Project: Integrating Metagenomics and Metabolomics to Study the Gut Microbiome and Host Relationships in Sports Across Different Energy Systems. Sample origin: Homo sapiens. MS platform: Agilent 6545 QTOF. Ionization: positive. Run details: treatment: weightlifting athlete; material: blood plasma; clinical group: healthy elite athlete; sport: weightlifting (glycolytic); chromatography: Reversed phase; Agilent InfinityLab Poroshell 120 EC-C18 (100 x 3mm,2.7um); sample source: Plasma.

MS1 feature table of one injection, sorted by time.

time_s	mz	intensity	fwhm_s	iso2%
707	184.099	5.5e3	9	-
707	184.111	3.1e3	8	-
707	704.516	2.5e3	8	-
707	88.932	2.1e3	20	-
707	797.529	1.5e3	9	-
708	1017.688	8.2e3	4	-
708	504.346	4.7e3	5	-
708	564.325	3.9e3	4	45
708	485.266	3.0e3	5	-
708	1041.644	2.7e3	4	-
708	605.277	2.7e3	5	-
708	660.306	2.2e3	5	-
708	534.355	1.8e3	5	-
708	1070.601	1.6e3	9	-
708	604.274	1.5e3	6	-
708	102.946	1.4e3	10	-
708	614.251	1.4e3	4	-
708	923.071	1.4e3	12	-
708	96.938	1.3e3	6	-
708	619.277	1.3e3	6	-
708	831.333	1.3e3	4	-
708	627.264	1.3e3	4	-
709	621.273	7.1e3	4	14
709	240.269	4.7e3	5	-
709	660.490	3.7e3	9	-
709	611.245	3.7e3	5	50
709	644.264	3.6e3	5	-
709	624.282	2.9e3	4	-
709	333.369	2.5e3	7	-
709	786.653	2.5e3	11	-
709	689.262	2.0e3	5	-
709	592.321	2.0e3	4	-
709	679.232	1.9e3	4	-
709	867.360	1.6e3	4	-
709	632.312	1.5e3	5	-
709	642.304	1.4e3	5	-
709	121.029	1.4e3	15	-
709	576.274	1.4e3	6	-
709	128.950	1.3e3	8	-
710	616.463	3.6e3	9	-
711	78.997	3.4e3	16	-
711	572.437	3.2e3	9	-
711	316.285	1.7e3	5	-
711	346.009	1.6e3	17	-
711	119.087	1.3e3	18	-
711	106.086	1.2e3	10	-
712	528.411	4.0e3	9	-
712	592.338	3.9e3	4	-
713	135.044	7.4e3	11	-
713	484.385	3.9e3	9	-
713	333.146	3.2e3	5	-
713	161.096	3.1e3	6	-
713	281.248	1.6e3	17	-
713	195.122	1.6e3	13	-
713	396.332	1.4e3	9	-
713	132.102	1.4e3	7	-
714	440.358	3.4e3	6	-
714	335.280	2.8e3	6	-
714	379.306	2.3e3	6	-
714	423.332	1.5e3	5	-
714	621.298	1.3e3	4	-
715	581.309	6.3e3	6	-
715	644.458	1.7e3	20	-
715	118.967	1.3e3	7	-
715	135.117	1.2e3	16	-
716	372.348	7.0e3	4	-
716	149.023	6.7e3	14	-
716	71.929	3.1e3	43	-
716	283.264	1.8e3	7	-
716	540.367	6.3e3	5	-
716	149.060	1.8e3	15	-
716	447.347	1.8e3	12	-
716	465.358	1.4e3	6	-
716	123.116	1.3e3	13	-
717	428.373	7.2e3	4	-
717	440.314	2.4e3	5	-
717	219.175	2.3e3	6	-
717	71.940	2.3e3	39	-
717	904.478	1.4e3	9	-
718	502.290	8.4e3	4	-
718	462.299	3.7e3	4	-
718	308.295	3.1e3	4	-
718	536.229	1.9e3	4	-
718	532.337	1.4e3	5	-
718	568.429	1.4e3	10	-
718	165.055	1.4e3	18	-
718	107.086	1.3e3	17	-
718	207.176	1.3e3	6	-
719	804.554	6.4e3	7	-
719	1001.656	2.5e3	4	-
719	99.948	2.3e3	36	-
719	619.491	1.5e3	16	-
719	72.946	1.3e3	16	-
720	568.339	3.7e3	6	-
720	644.263	3.3e3	12	36
720	367.285	2.2e3	5	-
720	627.260	1.8e3	10	-
720	612.249	1.5e3	11	-
721	572.372	8.1e3	5	-
721	520.317	2.6e3	5	-
721	808.623	2.1e3	4	-
721	959.648	1.7e3	5	-
721	581.277	1.7e3	8	-
721	642.301	1.6e3	9	-
721	831.335	1.4e3	8	-
721	660.237	1.3e3	8	-
721	690.264	1.2e3	10	-
722	1025.691	6.1e3	5	-
722	1027.673	3.4e3	6	-
722	775.009	2.5e3	4	-
722	821.981	2.4e3	4	-
722	1056.619	2.4e3	6	-
722	1093.717	2.1e3	4	-
722	604.271	2.0e3	8	-
722	559.803	1.9e3	6	-
722	529.315	1.8e3	4	-
723	1081.659	8.6e3	4	-
723	809.488	6.4e3	4	-
723	505.348	6.4e3	7	-
723	1017.689	6.1e3	5	-
723	1072.666	5.8e3	4	-
723	258.110	5.8e3	4	-
723	578.277	5.7e3	6	48
723	794.013	5.6e3	4	-
723	533.340	5.3e3	4	-
723	867.359	5.3e3	5	-
723	485.264	5.3e3	8	-
723	1087.669	5.0e3	5	41
723	541.329	4.9e3	4	-
723	576.275	4.3e3	6	-
723	639.436	3.8e3	5	-
723	1066.188	3.7e3	4	-
723	1034.687	3.7e3	4	-
723	802.001	3.6e3	4	-
723	534.337	3.2e3	5	-
723	590.331	3.0e3	7	72
723	606.308	3.0e3	7	-
723	1062.674	2.7e3	4	-
723	1050.162	2.6e3	4	-
723	805.008	2.5e3	4	-
723	820.477	2.4e3	5	-
723	240.100	2.4e3	8	-
723	1094.620	2.0e3	4	-
723	314.030	1.7e3	4	-
723	593.278	1.4e3	7	-
723	809.351	1.4e3	5	-
723	561.357	1.3e3	7	-
723	549.357	1.3e3	5	-
724	564.325	7.9e3	8	25
724	125.000	6.4e3	5	-
724	617.277	3.2e3	7	57
724	624.281	2.8e3	7	58
724	596.372	2.5e3	4	-
724	840.464	1.8e3	4	-
724	1041.681	1.8e3	4	-
724	561.808	1.5e3	5	-
725	689.262	2.6e3	10	-
725	605.277	2.1e3	8	-
725	889.340	1.7e3	8	-
725	774.009	1.4e3	4	-
725	616.251	1.3e3	7	-
726	277.180	3.3e3	5	-
726	611.245	3.3e3	11	-
726	660.307	3.1e3	11	-
726	476.374	2.5e3	4	-
726	679.231	2.2e3	3	-
726	613.243	2.2e3	9	-
726	796.524	1.8e3	14	-
726	600.433	1.3e3	21	-
727	417.337	2.8e3	4	-
727	428.374	2.2e3	5	-
727	327.159	2.1e3	4	-
728	119.086	3.2e3	4	-
728	414.359	1.6e3	5	-
728	746.607	1.3e3	6	-
729	372.347	1.5e3	7	-
729	122.054	1.4e3	5	-
730	530.325	8.1e3	5	-
730	325.144	2.6e3	6	-
730	87.924	1.4e3	23	-
730	121.072	1.3e3	57	-
731	299.162	7.6e3	5	-
731	163.075	6.2e3	11	-
731	421.233	4.4e3	5	-
731	105.034	3.6e3	11	-
731	365.137	2.3e3	13	-
732	548.372	8.1e3	4	-
732	445.296	2.9e3	4	-
732	101.940	1.5e3	8	-
734	292.227	2.1e3	4	-
734	354.338	1.3e3	5	-
735	532.339	5.0e3	5	-
735	594.354	3.3e3	4	-
735	416.373	2.1e3	5	-
736	224.128	4.5e3	69	-
736	402.264	2.5e3	4	-
736	539.246	1.8e3	7	-
736	534.293	1.6e3	6	-
737	140.068	1.3e3	17	-
738	452.375	5.9e3	4	-
738	434.364	1.3e3	4	-
739	358.368	4.3e3	5	-
739	458.348	3.8e3	5	-
739	414.359	2.1e3	4	-
739	219.175	1.7e3	12	-
739	466.328	1.5e3	5	-
739	324.327	1.3e3	6	-
740	309.327	5.9e3	6	-
740	385.379	2.2e3	5	-
741	468.309	1.8e3	4	-
741	566.400	1.7e3	7	-
741	323.165	1.6e3	6	-
741	449.363	1.6e3	6	-
741	298.366	1.3e3	21	-
742	101.060	6.8e3	8	-
742	281.173	5.7e3	4	-
742	369.384	4.8e3	8	-
742	440.410	4.5e3	6	-
742	83.049	3.4e3	5	-
742	544.386	2.3e3	8	-
743	464.314	6.9e3	5	-
743	111.044	6.4e3	5	-
743	129.055	3.1e3	5	-
743	522.876	2.9e3	7	-
743	185.118	2.2e3	7	-
743	55.055	2.0e3	9	-
743	465.172	1.5e3	13	-
744	89.940	1.7e3	35	-
744	395.242	1.6e3	7	-
744	228.269	1.3e3	39	-
745	530.360	3.9e3	8	-
745	360.364	2.8e3	7	-
745	632.263	2.1e3	4	-
746	104.107	7.4e3	5	-
746	500.362	4.7e3	5	-
746	530.358	4.3e3	8	-
746	491.847	2.1e3	4	-
746	271.264	1.9e3	40	-
746	716.432	1.6e3	4	-
747	223.064	7.5e3	4	-
747	570.353	5.0e3	5	-
747	225.043	3.7e3	4	-
747	371.101	2.8e3	4	-
747	761.629	1.8e3	8	-
748	478.347	4.8e3	11	-
748	469.835	4.7e3	4	-
748	806.570	4.7e3	27	-
748	259.113	3.1e3	4	-
748	279.094	1.7e3	11	-
748	446.337	1.4e3	4	-
749	447.822	3.5e3	5	-
749	277.217	1.4e3	28	-
749	572.450	1.4e3	7	-
749	263.238	1.3e3	20	-
750	456.335	4.4e3	7	-
750	894.637	1.9e3	7	-
751	850.612	3.7e3	6	-
751	341.267	2.6e3	8	-
751	133.086	2.2e3	10	-
751	288.254	1.6e3	39	-
751	338.360	1.3e3	9	-
752	425.810	3.5e3	5	-
752	421.225	3.1e3	5	-
752	161.097	3.1e3	6	-
752	319.284	3.1e3	8	-
752	443.206	2.9e3	7	-
752	434.323	2.7e3	4	-
752	273.185	2.5e3	7	-
752	459.180	2.4e3	8	-
752	151.097	1.4e3	10	-
753	149.045	7.2e3	4	-
753	371.102	7.2e3	4	35
753	224.065	6.1e3	4	-
753	297.083	5.1e3	4	-
753	225.061	4.9e3	4	-
753	411.094	4.3e3	4	-
753	207.033	3.6e3	4	-
753	324.363	3.5e3	10	-
753	209.012	2.4e3	4	-
753	226.044	1.9e3	4	-
753	299.062	1.8e3	3	-
753	403.796	1.7e3	4	-
753	406.330	1.7e3	24	-
753	327.197	1.7e3	4	-
753	325.366	1.5e3	8	-
753	239.201	1.5e3	7	-
753	117.935	1.5e3	62	-
753	151.025	1.4e3	5	-
755	341.288	1.2e3	10	-
756	313.156	2.1e3	5	-
756	222.113	1.5e3	44	-
757	139.003	8.2e3	5	-
757	590.383	5.5e3	4	-
757	718.570	4.3e3	10	-
757	157.014	2.6e3	4	-
757	68.997	2.5e3	5	-
757	150.041	2.4e3	5	-
757	150.051	2.2e3	5	-
757	426.359	1.3e3	4	-
757	150.064	1.2e3	4	-
758	121.040	8.5e3	6	-
758	705.590	8.0e3	5	19
758	811.668	7.5e3	5	-
758	689.560	7.0e3	4	-
758	360.364	6.7e3	6	-
758	834.602	6.3e3	6	-
758	757.622	5.8e3	5	-
758	813.684	5.7e3	5	29
758	836.616	5.2e3	5	-
758	191.143	5.2e3	5	-
758	496.375	5.2e3	6	-
758	306.092	5.0e3	5	-
758	506.361	4.9e3	5	-
758	598.388	4.6e3	4	-
758	719.570	4.5e3	6	-
758	792.591	4.4e3	6	-
758	810.653	4.3e3	9	-
758	809.649	3.9e3	5	-
758	291.068	3.5e3	5	-
758	701.560	3.4e3	5	-
758	706.540	3.2e3	5	-
758	788.663	3.2e3	7	-
758	790.573	3.1e3	8	-
758	732.605	3.1e3	5	-
758	687.544	3.1e3	4	-
758	832.584	2.9e3	8	-
758	715.576	2.7e3	5	-
758	399.178	2.6e3	7	-
758	119.086	2.3e3	18	-
758	520.339	2.2e3	7	-
758	838.632	2.0e3	5	-
758	820.621	1.9e3	5	-
758	287.150	1.8e3	4	-
758	730.540	1.7e3	7	-
758	818.605	1.6e3	6	-
758	115.964	1.4e3	14	-
759	746.570	3.3e3	7	-
759	773.624	2.3e3	6	-
759	717.590	2.1e3	6	-
759	165.091	2.0e3	11	-
759	221.153	1.3e3	5	-
759	150.113	1.3e3	20	-
760	395.278	4.5e3	6	-
760	355.285	3.3e3	4	-
760	95.086	1.7e3	25	-
760	568.428	1.6e3	24	-
761	301.218	2.6e3	4	-
761	353.266	1.5e3	9	-
761	272.261	1.5e3	16	-
762	540.428	4.3e3	4	-
762	503.336	1.6e3	15	-
762	613.454	1.4e3	6	-
763	135.117	1.6e3	26	-
764	524.865	1.6e3	12	-
765	487.232	4.4e3	7	-
765	503.206	3.9e3	8	-
765	569.428	2.8e3	7	-
765	525.399	2.8e3	7	-
765	149.059	1.9e3	30	-
765	570.423	1.5e3	6	-
766	363.312	6.9e3	5	-
766	385.293	6.3e3	6	-
766	502.348	4.1e3	7	-
766	465.249	3.8e3	7	-
766	380.338	1.9e3	8	-
766	493.836	1.9e3	13	-
766	537.376	1.9e3	9	-
766	346.009	1.8e3	12	-
766	460.294	1.6e3	5	-
768	481.373	5.3e3	5	-
768	480.336	4.6e3	7	-
768	471.823	2.6e3	10	-
768	942.636	2.2e3	6	-
768	247.206	1.4e3	7	-
768	135.080	1.4e3	11	-
768	597.509	1.4e3	24	-
769	437.348	6.5e3	5	-
769	311.296	4.4e3	6	-
769	536.372	4.3e3	10	-
769	395.277	3.7e3	5	-
769	89.060	2.8e3	11	-
769	355.285	2.2e3	4	-
769	283.226	1.2e3	6	-
770	496.377	4.8e3	6	-
770	305.269	4.7e3	6	-
770	898.611	3.5e3	9	-
770	449.810	3.2e3	8	-
770	302.020	2.8e3	66	-
770	195.122	2.2e3	11	-
770	133.101	1.4e3	6	-
770	251.128	1.3e3	25	-
771	458.323	3.1e3	10	-
771	366.322	1.7e3	4	-
771	371.278	1.7e3	5	-
771	227.201	1.6e3	25	-
771	772.469	1.5e3	6	-
772	177.112	1.7e3	23	-
772	86.941	1.6e3	6	-
772	728.442	1.3e3	14	-
773	494.361	4.0e3	5	-
